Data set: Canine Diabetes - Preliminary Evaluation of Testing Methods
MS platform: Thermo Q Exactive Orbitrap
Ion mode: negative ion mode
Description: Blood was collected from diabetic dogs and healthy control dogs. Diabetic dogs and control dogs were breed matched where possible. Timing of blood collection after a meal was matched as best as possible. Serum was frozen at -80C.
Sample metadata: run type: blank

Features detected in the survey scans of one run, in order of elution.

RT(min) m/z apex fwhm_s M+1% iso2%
5.12 310.932 4.0e4 6 - -
5.13 89.075 1.3e5 2 - -
5.13 88.899 1.1e5 1 - -
5.13 258.915 2.9e4 4 - -
5.13 89.077 8.2e4 3 - -
5.13 144.945 3.8e4 17 - -
5.15 90.980 2.4e4 9 - -
5.15 446.900 2.4e4 1 - -
5.16 117.019 3.1e4 2 - -
5.17 88.899 9.9e4 2 - -
5.18 318.870 2.3e4 2 - -
5.19 88.901 1.2e5 1 - -
5.20 266.945 2.5e4 7 - -
5.21 299.918 3.0e4 10 - -
5.21 92.007 1.5e5 6 - -
5.21 238.892 2.5e4 2 - -
5.22 419.906 2.5e4 2 - -
5.22 231.955 2.6e4 3 - -
5.23 255.822 3.2e4 2 - -
5.23 88.899 1.0e5 2 - -
5.23 78.959 2.5e4 6 - -
5.23 257.819 2.5e4 3 - -
5.24 180.999 4.5e4 36 - -
5.24 231.931 3.0e4 2 - -
5.24 320.886 2.7e4 2 - -
5.25 144.978 4.6e4 42 - -
5.25 242.906 2.3e4 1 - -
5.26 340.937 3.6e4 19 - -
5.26 358.948 2.5e4 1 - -
5.26 250.942 2.7e4 1 - -
5.26 446.900 2.6e4 4 - -
5.26 227.900 2.4e4 4 - -
5.27 117.019 3.1e4 8 - -
5.27 229.963 2.8e4 8 - -
5.29 274.966 2.4e4 3 - -
5.29 99.008 2.3e4 1 - -
5.31 229.916 2.7e4 4 - -
5.32 310.917 2.6e4 5 - -
5.32 196.941 2.3e4 2 - -
5.32 230.937 2.3e4 1 - -
